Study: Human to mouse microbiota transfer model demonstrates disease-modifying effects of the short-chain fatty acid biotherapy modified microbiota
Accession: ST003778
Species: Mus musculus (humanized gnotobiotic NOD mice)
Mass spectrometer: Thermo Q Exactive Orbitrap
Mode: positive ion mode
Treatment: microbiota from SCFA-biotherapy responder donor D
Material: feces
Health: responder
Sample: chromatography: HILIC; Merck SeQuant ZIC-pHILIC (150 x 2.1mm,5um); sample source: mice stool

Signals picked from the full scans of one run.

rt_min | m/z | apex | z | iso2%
7.73 | 345.111 | 1.6e6 | - | -
7.73 | 535.277 | 1.6e6 | - | -
7.73 | 132.102 | 1.6e6 | - | -
7.73 | 318.301 | 1.6e6 | - | -
7.73 | 287.161 | 1.5e6 | - | -
7.73 | 299.173 | 1.4e6 | - | -
7.73 | 214.119 | 1.2e6 | - | -
7.73 | 255.107 | 1.2e6 | - | -
7.73 | 365.192 | 1.2e6 | - | -
7.73 | 358.150 | 1.1e6 | - | -
7.75 | 248.150 | 5.1e6 | - | -
7.75 | 283.108 | 4.0e6 | - | -
7.75 | 296.112 | 3.6e6 | - | -
7.75 | 263.104 | 3.2e6 | - | -
7.75 | 415.130 | 3.1e6 | - | -
7.75 | 295.080 | 2.9e6 | - | -
7.75 | 284.126 | 2.7e6 | - | -
7.75 | 511.329 | 2.7e6 | - | -
7.75 | 308.173 | 2.7e6 | - | -
7.75 | 369.178 | 2.6e6 | - | -
7.75 | 152.071 | 2.6e6 | - | -
7.75 | 269.066 | 2.5e6 | - | -
7.75 | 355.263 | 2.2e6 | - | -
7.75 | 294.146 | 2.0e6 | - | -
7.75 | 232.155 | 2.0e6 | - | -
7.75 | 264.109 | 1.7e6 | - | -
7.75 | 247.129 | 1.6e6 | - | -
7.75 | 338.123 | 1.4e6 | - | -
7.75 | 337.140 | 1.3e6 | - | -
7.75 | 316.139 | 1.3e6 | - | -
7.75 | 207.087 | 1.2e6 | - | -
7.76 | 285.144 | 4.9e6 | - | -
7.76 | 373.274 | 4.3e6 | 1 | -
7.76 | 174.149 | 3.9e6 | - | -
7.76 | 162.077 | 3.6e6 | - | -
7.76 | 319.202 | 3.1e6 | - | -
7.76 | 270.134 | 2.8e6 | - | -
7.76 | 240.099 | 2.0e6 | - | -
7.76 | 308.113 | 1.7e6 | - | -
7.76 | 195.113 | 1.3e6 | - | -
7.76 | 467.288 | 1.3e6 | - | -
7.76 | 282.097 | 1.3e6 | - | -
7.76 | 368.147 | 1.3e6 | - | -
7.76 | 195.066 | 1.2e6 | - | -
7.78 | 339.107 | 2.1e6 | - | -
7.78 | 98.060 | 1.9e6 | - | -
7.78 | 193.109 | 1.5e6 | - | -
7.78 | 332.280 | 1.3e6 | - | -
7.79 | 266.102 | 3.0e6 | - | -
7.79 | 398.145 | 2.0e6 | - | -
7.79 | 290.103 | 1.9e6 | - | -
7.79 | 99.044 | 1.4e6 | - | -
7.79 | 383.218 | 1.4e6 | - | -
7.79 | 598.178 | 1.3e6 | - | -
7.79 | 413.267 | 1.2e6 | - | -
7.81 | 445.184 | 1.5e6 | - | -
7.81 | 406.171 | 1.5e6 | - | -
7.81 | 224.113 | 1.4e6 | - | -
7.81 | 120.045 | 1.3e6 | - | -
7.81 | 147.077 | 1.1e6 | - | -
7.82 | 628.188 | 3.8e6 | - | -
7.82 | 255.134 | 3.3e6 | - | -
7.82 | 493.142 | 2.6e6 | - | -
7.82 | 346.150 | 1.3e6 | - | -
7.82 | 162.055 | 1.3e6 | - | -
7.82 | 330.154 | 1.2e6 | - | -
7.82 | 386.144 | 1.1e6 | - | -
7.84 | 284.112 | 2.5e6 | - | -
7.84 | 239.103 | 2.1e6 | - | -
7.84 | 231.134 | 2.1e6 | - | -
7.84 | 365.145 | 1.7e6 | - | -
7.84 | 315.156 | 1.6e6 | - | -
7.84 | 421.210 | 1.3e6 | - | -
7.84 | 427.220 | 1.1e6 | - | -
7.85 | 166.087 | 1.8e6 | - | -
7.85 | 375.175 | 1.1e6 | - | -
7.87 | 316.190 | 4.0e6 | - | -
7.87 | 207.066 | 1.2e6 | - | -
7.88 | 170.093 | 5.3e6 | - | -
7.88 | 288.144 | 3.1e6 | - | -
7.88 | 206.093 | 3.1e6 | - | -
7.88 | 298.128 | 2.8e6 | - | -
7.88 | 210.088 | 1.8e6 | - | -
7.88 | 214.091 | 1.6e6 | - | -
7.88 | 179.071 | 1.4e6 | - | -
7.90 | 302.122 | 2.8e6 | - | -
7.90 | 333.157 | 2.8e6 | - | -
7.90 | 456.121 | 2.2e6 | - | -
7.90 | 294.133 | 2.1e6 | - | -
7.90 | 124.048 | 1.9e6 | - | -
7.90 | 234.088 | 1.9e6 | - | -
7.90 | 260.092 | 1.5e6 | - | -
7.90 | 340.198 | 1.3e6 | - | -
7.91 | 233.103 | 2.6e6 | - | -
7.91 | 282.146 | 1.7e6 | - | -
7.91 | 235.060 | 1.3e6 | - | -
7.93 | 120.056 | 3.2e6 | - | -
7.93 | 237.099 | 1.8e6 | - | -
7.93 | 451.193 | 1.4e6 | - | -
7.94 | 223.061 | 1.3e6 | - | -
7.94 | 400.160 | 1.3e6 | - | -
7.94 | 259.076 | 1.2e6 | - | -
7.94 | 263.114 | 1.1e6 | - | -
7.96 | 556.156 | 2.4e6 | - | -
7.96 | 360.214 | 1.4e6 | - | -
7.96 | 435.177 | 1.3e6 | - | -
7.96 | 238.144 | 1.1e6 | - | -
7.97 | 208.100 | 3.2e6 | - | -
7.97 | 301.086 | 2.8e6 | - | -
7.97 | 220.109 | 2.3e6 | - | -
7.97 | 320.124 | 2.3e6 | - | -
7.97 | 173.093 | 2.0e6 | - | -
7.97 | 194.118 | 1.7e6 | - | -
7.97 | 154.087 | 1.7e6 | - | -
7.97 | 342.119 | 1.6e6 | - | -
7.97 | 327.102 | 1.5e6 | - | -
7.97 | 209.103 | 1.3e6 | - | -
7.97 | 259.080 | 1.3e6 | - | -
7.99 | 269.162 | 4.3e6 | - | -
7.99 | 134.081 | 1.7e6 | - | -
7.99 | 227.092 | 1.5e6 | - | -
7.99 | 246.041 | 1.4e6 | - | -
7.99 | 279.108 | 1.3e6 | - | -
7.99 | 394.198 | 1.2e6 | - | -
8.00 | 331.199 | 2.8e6 | - | -
8.00 | 276.108 | 2.7e6 | - | -
8.00 | 318.097 | 2.6e6 | - | -
8.00 | 214.071 | 2.0e6 | - | -
8.00 | 318.155 | 1.6e6 | - | -
8.00 | 414.140 | 1.6e6 | - | -
8.00 | 382.114 | 1.2e6 | - | -
8.00 | 167.034 | 1.2e6 | - | -
8.00 | 130.087 | 1.1e6 | - | -
8.02 | 190.144 | 4.9e6 | - | -
8.02 | 238.108 | 4.5e6 | - | -
8.02 | 245.103 | 2.9e6 | - | -
8.02 | 184.097 | 2.9e6 | - | -
8.02 | 186.113 | 2.4e6 | - | -
8.02 | 257.113 | 2.2e6 | - | -
8.02 | 124.026 | 2.0e6 | - | -
8.02 | 124.049 | 2.0e6 | - | -
8.02 | 316.152 | 1.8e6 | - | -
8.02 | 285.096 | 1.3e6 | - | -
8.02 | 249.089 | 1.3e6 | - | -
8.02 | 191.111 | 1.3e6 | - | -
8.02 | 344.133 | 1.1e6 | - | -
8.02 | 252.135 | 1.1e6 | - | -
8.03 | 271.061 | 3.7e6 | - | -
8.03 | 132.044 | 2.1e6 | - | -
8.03 | 240.144 | 1.4e6 | - | -
8.03 | 189.087 | 1.3e6 | - | -
8.03 | 182.049 | 1.2e6 | - | -
8.03 | 198.044 | 1.2e6 | - | -
8.03 | 236.128 | 1.2e6 | - | -
8.03 | 363.155 | 1.1e6 | - | -
8.05 | 290.172 | 3.0e6 | - | -
8.05 | 265.118 | 2.9e6 | - | -
8.05 | 192.081 | 2.9e6 | - | -
8.05 | 484.122 | 2.5e6 | 1 | -
8.05 | 183.077 | 2.2e6 | - | -
8.05 | 383.124 | 1.8e6 | - | -
8.05 | 148.097 | 1.3e6 | - | -
8.05 | 343.161 | 1.3e6 | - | -
8.05 | 361.159 | 1.2e6 | - | -
8.05 | 294.119 | 1.2e6 | - | -
8.05 | 406.110 | 1.1e6 | - | -
8.06 | 111.044 | 2.4e6 | - | -
8.06 | 217.119 | 2.3e6 | - | -
8.06 | 211.119 | 1.9e6 | - | -
8.06 | 118.065 | 1.7e6 | - | -
8.06 | 468.254 | 1.3e6 | - | -
8.06 | 315.098 | 1.2e6 | - | -
8.06 | 231.087 | 1.2e6 | - | -
8.06 | 217.071 | 1.2e6 | - | -
8.08 | 210.113 | 2.8e6 | - | -
8.08 | 320.182 | 2.6e6 | - | -
8.08 | 380.182 | 2.1e6 | - | -
8.08 | 209.093 | 1.4e6 | - | -
8.08 | 230.022 | 1.2e6 | - | -
8.09 | 213.124 | 5.5e6 | - | -
8.09 | 405.106 | 5.0e6 | - | -
8.09 | 223.108 | 3.7e6 | - | -
8.09 | 302.137 | 3.0e6 | - | -
8.09 | 283.079 | 2.3e6 | - | -
8.09 | 617.407 | 2.0e6 | - | -
8.09 | 236.030 | 1.3e6 | - | -
8.09 | 405.166 | 1.1e6 | - | -
8.11 | 169.076 | 2.6e6 | - | -
8.11 | 322.213 | 1.6e6 | - | -
8.11 | 330.118 | 1.2e6 | - | -
8.13 | 377.171 | 3.1e6 | - | -
8.13 | 150.092 | 3.0e6 | - | -
8.13 | 187.108 | 2.4e6 | - | -
8.13 | 150.055 | 1.6e6 | - | -
8.13 | 146.048 | 1.2e6 | - | -
8.13 | 478.240 | 1.2e6 | - | -
8.13 | 300.157 | 1.1e6 | - | -
8.14 | 269.148 | 3.0e6 | - | -
8.14 | 280.129 | 2.5e6 | - | -
8.14 | 346.178 | 2.0e6 | - | -
8.14 | 423.200 | 1.1e6 | - | -
8.14 | 329.171 | 1.1e6 | - | -
8.16 | 259.166 | 3.9e6 | - | -
8.16 | 240.087 | 3.8e6 | - | -
8.16 | 228.135 | 2.1e6 | - | -
8.16 | 312.156 | 1.3e6 | - | -
8.16 | 367.162 | 1.2e6 | - | -
8.16 | 357.166 | 1.1e6 | - | -
8.17 | 221.096 | 2.9e6 | - | -
8.17 | 338.172 | 1.5e6 | - | -
8.17 | 282.109 | 1.2e6 | - | -
8.17 | 578.331 | 1.2e6 | - | -
8.19 | 313.139 | 5.2e6 | 1 | -
8.19 | 168.066 | 3.7e6 | - | -
8.19 | 442.192 | 1.1e6 | - | -
8.20 | 250.108 | 5.1e6 | - | -
8.20 | 137.071 | 3.4e6 | - | -
8.20 | 286.176 | 2.7e6 | - | -
8.20 | 378.174 | 1.5e6 | - | -
8.22 | 239.114 | 5.6e6 | - | -
8.22 | 467.251 | 3.8e6 | - | -
8.22 | 377.146 | 3.4e6 | - | -
8.22 | 294.145 | 1.2e6 | - | -
8.22 | 335.123 | 1.1e6 | - | -
8.23 | 224.092 | 4.3e6 | - | -
8.23 | 254.114 | 1.3e6 | - | -
8.23 | 351.156 | 1.2e6 | - | -
8.23 | 247.109 | 1.1e6 | - | -
8.23 | 360.192 | 1.1e6 | - | -
8.25 | 226.072 | 4.6e6 | - | -
8.25 | 313.119 | 3.2e6 | - | -
8.25 | 203.103 | 2.7e6 | - | -
8.25 | 171.085 | 1.6e6 | - | -
8.26 | 133.097 | 2.2e6 | - | -
8.26 | 222.099 | 1.5e6 | - | -
8.26 | 252.135 | 1.1e6 | - | -
8.28 | 441.187 | 3.1e6 | - | -
8.28 | 322.177 | 1.4e6 | - | -
8.29 | 261.164 | 1.5e6 | - | -
8.29 | 317.138 | 1.5e6 | - | -
8.32 | 352.199 | 2.8e6 | - | -
8.32 | 217.071 | 1.3e6 | - | -
8.34 | 264.146 | 1.9e6 | - | -
8.34 | 375.175 | 1.4e6 | - | -
8.34 | 354.215 | 1.3e6 | - | -
8.34 | 400.156 | 1.2e6 | - | -
8.34 | 184.109 | 1.1e6 | - | -
8.35 | 194.082 | 3.8e6 | - | -
8.35 | 200.104 | 3.0e6 | - | -
8.35 | 409.216 | 1.2e6 | - | -
8.35 | 273.109 | 1.2e6 | - | -
8.35 | 373.234 | 1.2e6 | - | -
8.37 | 319.202 | 1.7e6 | - | -
8.38 | 241.118 | 3.6e6 | - | -
8.38 | 303.155 | 3.1e6 | - | -
8.38 | 307.202 | 2.1e6 | - | -
8.38 | 144.983 | 1.1e6 | - | -
8.40 | 376.160 | 5.3e6 | - | -
8.40 | 219.087 | 5.2e6 | - | -
8.40 | 308.137 | 3.5e6 | - | -
8.40 | 342.172 | 2.2e6 | - | -
8.40 | 598.178 | 2.2e6 | - | -
8.40 | 408.214 | 1.8e6 | - | -
8.40 | 263.140 | 1.7e6 | - | -
8.40 | 278.160 | 1.5e6 | - | -
8.40 | 332.170 | 1.2e6 | - | -
8.41 | 298.148 | 2.1e6 | - | -
8.41 | 218.093 | 1.9e6 | - | -
8.43 | 311.104 | 4.0e6 | - | -
8.43 | 284.112 | 3.3e6 | - | -
8.43 | 360.165 | 2.1e6 | - | -
8.43 | 280.140 | 1.5e6 | - | -
8.43 | 442.165 | 1.3e6 | - | -
8.43 | 187.061 | 1.2e6 | - | -
8.43 | 204.067 | 1.2e6 | - | -
8.44 | 317.183 | 1.7e6 | - | -
8.44 | 344.134 | 1.2e6 | - | -
8.46 | 313.154 | 3.3e6 | - | -
8.47 | 152.035 | 1.2e6 | - | -
8.47 | 317.114 | 1.1e6 | - | -
8.49 | 336.156 | 4.8e6 | 1 | -
8.49 | 238.083 | 2.8e6 | - | -
8.49 | 169.061 | 1.3e6 | - | -
8.49 | 154.050 | 1.2e6 | - | -
8.50 | 252.087 | 4.1e6 | - | -
8.50 | 152.071 | 2.7e6 | - | -
8.52 | 184.097 | 3.2e6 | - | -
8.52 | 310.090 | 2.1e6 | - | -
8.52 | 401.288 | 1.5e6 | - | -
8.52 | 292.118 | 1.4e6 | - | -
8.53 | 116.061 | 1.7e6 | - | -
8.53 | 237.124 | 1.7e6 | - | -
8.53 | 331.150 | 1.6e6 | - | -
8.53 | 367.158 | 1.5e6 | - | -
8.53 | 565.167 | 1.2e6 | - | -
8.55 | 238.071 | 5.6e6 | 1 | -
8.55 | 256.082 | 3.1e6 | - | -
8.55 | 296.150 | 1.7e6 | - | -
8.55 | 305.125 | 1.7e6 | - | -
8.55 | 332.199 | 1.2e6 | - | -
8.56 | 289.140 | 2.9e6 | - | -
8.56 | 116.064 | 2.3e6 | - | -
8.56 | 358.108 | 1.7e6 | - | -
8.56 | 283.089 | 1.6e6 | - | -
8.56 | 117.068 | 1.1e6 | - | -
8.58 | 214.119 | 3.3e6 | - | -
8.58 | 157.098 | 1.8e6 | - | -
8.58 | 286.165 | 1.2e6 | - | -
8.58 | 282.145 | 1.1e6 | - | -
8.59 | 329.143 | 4.1e6 | - | -
8.59 | 222.088 | 3.3e6 | - | -
8.59 | 334.150 | 1.7e6 | - | -
8.59 | 118.086 | 1.4e6 | - | -
8.59 | 166.050 | 1.3e6 | - | -
8.59 | 397.173 | 1.2e6 | - | -
8.59 | 521.277 | 1.1e6 | - | -
8.61 | 250.094 | 4.5e6 | - | -
8.61 | 284.149 | 4.0e6 | - | -
8.61 | 268.129 | 2.1e6 | - | -
8.61 | 353.171 | 1.9e6 | - | -
8.61 | 356.134 | 1.3e6 | - | -
8.61 | 138.053 | 1.3e6 | - | -
8.61 | 350.122 | 1.2e6 | - | -
8.62 | 366.155 | 3.7e6 | - | -
8.62 | 315.171 | 1.7e6 | - | -
8.62 | 153.066 | 1.2e6 | - | -
8.62 | 232.108 | 1.2e6 | - | -
8.64 | 264.134 | 4.7e6 | - | -
8.64 | 170.093 | 2.9e6 | - | -
8.64 | 116.084 | 2.2e6 | - | -
8.64 | 116.078 | 1.8e6 | - | -
8.64 | 116.062 | 1.8e6 | - | -
8.64 | 289.119 | 1.7e6 | - | -
8.64 | 281.077 | 1.6e6 | - | -
8.64 | 288.181 | 1.5e6 | - | -
8.64 | 167.057 | 1.3e6 | - | -
8.66 | 319.129 | 5.3e6 | 1 | -
8.66 | 98.060 | 2.5e6 | - | -
8.66 | 211.107 | 2.1e6 | - | -
8.66 | 218.049 | 1.4e6 | - | -
8.66 | 362.181 | 1.1e6 | - | -
8.67 | 251.115 | 2.6e6 | - | -
8.67 | 184.061 | 2.5e6 | - | -
8.67 | 347.194 | 1.6e6 | - | -
8.70 | 220.082 | 5.1e6 | - | -
8.70 | 158.093 | 1.6e6 | - | -
8.70 | 115.050 | 1.4e6 | - | -
8.70 | 161.137 | 1.2e6 | - | -
8.70 | 141.066 | 1.1e6 | - | -
8.70 | 399.188 | 1.1e6 | - | -
8.72 | 289.093 | 4.1e6 | - | -
8.72 | 251.103 | 3.9e6 | - | -
8.72 | 324.129 | 2.8e6 | - | -
8.72 | 300.105 | 2.6e6 | - | -
8.72 | 373.282 | 2.2e6 | - | -
8.72 | 367.107 | 1.8e6 | - | -
8.72 | 164.092 | 1.4e6 | - | -
8.72 | 205.127 | 1.2e6 | - | -
8.72 | 367.186 | 1.1e6 | - | -
8.73 | 357.166 | 1.4e6 | - | -
8.75 | 188.038 | 3.3e6 | - | -
8.75 | 103.050 | 2.2e6 | - | -
8.75 | 201.096 | 1.3e6 | - | -
8.75 | 251.140 | 1.2e6 | - | -
8.75 | 433.201 | 1.2e6 | - | -
8.75 | 335.124 | 1.1e6 | - | -
8.76 | 308.121 | 2.7e6 | - | -
8.76 | 272.125 | 1.9e6 | - | -
8.76 | 325.176 | 1.8e6 | - | -
8.76 | 327.172 | 1.5e6 | - | -
8.76 | 197.129 | 1.5e6 | - | -
8.76 | 314.093 | 1.3e6 | - | -
8.78 | 274.129 | 5.4e6 | - | -
8.78 | 448.220 | 3.2e6 | - | -
8.78 | 252.099 | 2.4e6 | - | -
8.78 | 369.167 | 1.3e6 | - | -
8.79 | 355.150 | 1.1e6 | - | -
8.81 | 278.125 | 3.6e6 | - | -
8.82 | 280.129 | 3.0e6 | - | -
8.82 | 314.160 | 1.6e6 | - | -
8.82 | 255.107 | 1.1e6 | - | -
8.84 | 225.124 | 5.0e6 | - | -
8.84 | 210.098 | 3.0e6 | - | -
8.84 | 205.082 | 2.8e6 | - | -
8.84 | 148.061 | 1.3e6 | - | -
8.84 | 147.066 | 1.1e6 | - | -
8.84 | 217.082 | 1.1e6 | - | -
8.84 | 435.235 | 1.1e6 | - | -
8.85 | 273.117 | 4.0e6 | - | -
8.85 | 229.099 | 3.4e6 | - | -
8.85 | 236.092 | 3.1e6 | - | -
8.85 | 350.164 | 2.0e6 | - | -
8.87 | 128.071 | 3.8e6 | - | -
8.87 | 204.044 | 1.8e6 | - | -
8.87 | 358.162 | 1.1e6 | - | -
8.88 | 301.139 | 1.7e6 | - | -
8.90 | 306.144 | 2.5e6 | - | -
8.90 | 225.087 | 1.7e6 | - | -
8.90 | 465.272 | 1.7e6 | - | -
8.91 | 208.097 | 2.2e6 | - | -
